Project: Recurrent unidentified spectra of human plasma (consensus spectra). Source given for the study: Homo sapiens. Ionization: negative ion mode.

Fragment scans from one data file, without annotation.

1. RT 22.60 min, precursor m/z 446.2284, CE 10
378.2409,28.93;379.2440,4.40;446.2279,100.00

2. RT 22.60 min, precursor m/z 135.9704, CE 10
80.9647,1.27;89.0239,2.32;91.9116,0.96;92.9194,0.93;115.0203,0.81;135.9703,100.00

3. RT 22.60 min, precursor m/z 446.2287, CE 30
75.0090,1.19;78.9594,97.61;85.0296,1.06;99.0454,2.27;113.0244,1.11;152.9959,1.08;174.9562,1.03;378.2411,100.00;379.2447,17.81

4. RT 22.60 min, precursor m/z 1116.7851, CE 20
153.0919,1.20;163.0034,2.49;255.2330,1.19;279.2327,4.36;297.2224,2.04;315.2538,1.56;335.2226,3.11;341.2121,3.51;357.2076,1.55;357.2648,1.16;359.2226,100.00;360.2260,8.39;742.5390,1.08

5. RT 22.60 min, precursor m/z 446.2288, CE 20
78.9589,4.56;174.9557,2.14;242.9432,1.89;378.2410,100.00;379.2444,17.38;446.2279,9.24

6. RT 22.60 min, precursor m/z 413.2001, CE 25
96.9602,4.06;413.1997,100.00

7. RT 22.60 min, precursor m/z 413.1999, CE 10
96.9598,100.00;278.9142,42.77;346.9015,30.13

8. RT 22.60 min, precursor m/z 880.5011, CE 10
174.9555,1.52;413.1995,100.00;414.2029,7.05;880.5001,40.92

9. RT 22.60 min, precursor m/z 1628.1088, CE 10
112.9854,100.00;802.5612,1.79;870.5474,2.53

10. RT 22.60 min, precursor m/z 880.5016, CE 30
96.9604,2.50;413.2003,100.00;414.2036,8.38

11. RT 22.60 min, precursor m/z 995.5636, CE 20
213.0224,1.32;448.3062,2.89;452.2772,1.03;528.2629,100.00;529.2664,15.65

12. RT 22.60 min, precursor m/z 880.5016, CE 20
413.2001,100.00;414.2034,8.71

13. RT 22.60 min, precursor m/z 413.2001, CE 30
96.9602,16.96;413.1998,100.00

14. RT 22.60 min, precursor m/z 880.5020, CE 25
413.2004,100.00;414.2036,8.27

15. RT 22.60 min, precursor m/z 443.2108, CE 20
102.9567,0.73;112.9854,0.61;113.0241,0.53;238.9313,0.57;413.2005,0.76;443.2102,100.00

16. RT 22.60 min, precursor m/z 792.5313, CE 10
279.2337,1.73;281.2495,20.10;303.2338,69.92;304.2373,5.35;329.2502,3.92;506.3263,5.47;742.5378,100.00;743.5396,25.90

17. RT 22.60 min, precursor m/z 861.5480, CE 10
102.9562,80.91;103.0391,2.14;104.9534,10.25;341.2325,3.64;343.2116,1.53;343.2474,1.33;800.6696,4.02;861.5467,100.00

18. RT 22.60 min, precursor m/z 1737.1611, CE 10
452.2779,12.52;453.2821,2.14;512.2987,100.00;513.3021,23.83;802.5593,6.41;803.5634,3.17

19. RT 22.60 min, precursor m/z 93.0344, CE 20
65.0394,0.74;93.0343,100.00

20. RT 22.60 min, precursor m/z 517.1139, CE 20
78.9190,1.18;187.0974,1.63;329.2327,2.21;454.2836,2.10;455.2869,1.42;456.2880,5.79;517.1132,100.00

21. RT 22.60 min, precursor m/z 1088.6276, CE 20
452.2773,3.37;621.3270,100.00;622.2776,1.01;622.3310,17.64

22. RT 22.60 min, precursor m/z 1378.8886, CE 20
621.3270,100.00;622.3302,17.59

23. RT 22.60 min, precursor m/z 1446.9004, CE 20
227.2015,4.78;452.2776,100.00;453.2812,11.54;512.2987,18.80;513.3021,2.48

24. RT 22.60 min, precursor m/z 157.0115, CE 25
57.9754,4.88;89.0243,100.00;90.0276,1.01;99.9256,1.77

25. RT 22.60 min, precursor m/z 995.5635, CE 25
96.9599,1.86;213.0225,1.32;448.3065,14.76;449.3094,2.23;528.2628,100.00;529.2663,15.86

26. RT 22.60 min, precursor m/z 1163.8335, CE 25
78.9589,20.23;378.2412,100.00;379.2447,11.66

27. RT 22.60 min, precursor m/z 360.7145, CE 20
126.9045,2.57;157.0113,2.52;203.9033,0.57;247.8933,0.67;293.1740,0.77;317.1758,0.76;317.2115,1.26;360.7142,100.00

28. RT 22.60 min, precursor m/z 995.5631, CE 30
96.9599,7.20;213.0226,1.77;227.2015,1.13;448.3065,75.68;449.3098,10.88;528.2630,100.00;529.2663,16.46

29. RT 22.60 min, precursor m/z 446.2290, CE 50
78.9597,100.00;79.9577,1.24;96.9702,2.77;99.0456,1.55;123.0819,1.63;381.2799,5.14;382.2830,2.44;411.2911,2.32;429.3011,1.08

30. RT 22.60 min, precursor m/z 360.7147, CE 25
78.9587,0.89;89.0241,0.72;112.9851,0.52;126.9047,9.24;157.0114,2.10;203.9036,0.85;293.1742,0.61;299.2013,0.57;317.1760,1.48;317.2118,2.29;317.2480,1.38;343.1911,0.68;343.2276,0.51;360.7143,100.00

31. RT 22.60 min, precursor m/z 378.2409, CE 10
78.9589,1.17;378.2406,100.00

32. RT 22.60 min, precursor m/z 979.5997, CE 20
227.2017,5.30;452.2777,100.00;453.2812,10.60;512.2989,12.59;513.3022,1.46

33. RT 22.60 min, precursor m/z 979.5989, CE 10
452.2776,16.71;453.2809,1.61;512.2983,100.00;513.3018,12.55

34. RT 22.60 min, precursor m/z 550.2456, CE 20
481.2801,0.89;550.2450,100.00

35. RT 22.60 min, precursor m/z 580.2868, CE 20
112.9858,100.00;113.9892,1.22;452.2780,1.58

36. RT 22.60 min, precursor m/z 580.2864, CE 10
112.9854,100.00;113.9887,1.22;580.2844,5.59

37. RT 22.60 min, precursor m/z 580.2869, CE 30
68.9960,1.14;78.9593,1.18;89.0246,1.09;112.9859,100.00;113.9892,1.23;152.9960,1.52;223.0015,3.31;227.2018,2.21;241.0118,1.20;283.2644,2.64;285.1246,1.09;297.0381,1.47;404.2477,5.72;452.2780,1.56

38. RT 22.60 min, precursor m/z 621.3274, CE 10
621.3267,100.00

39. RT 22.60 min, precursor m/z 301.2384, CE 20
257.2270,0.55;283.2274,1.30;301.2380,100.00

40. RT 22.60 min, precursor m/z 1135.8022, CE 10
378.2411,100.00;378.9179,1.20;379.2445,6.38
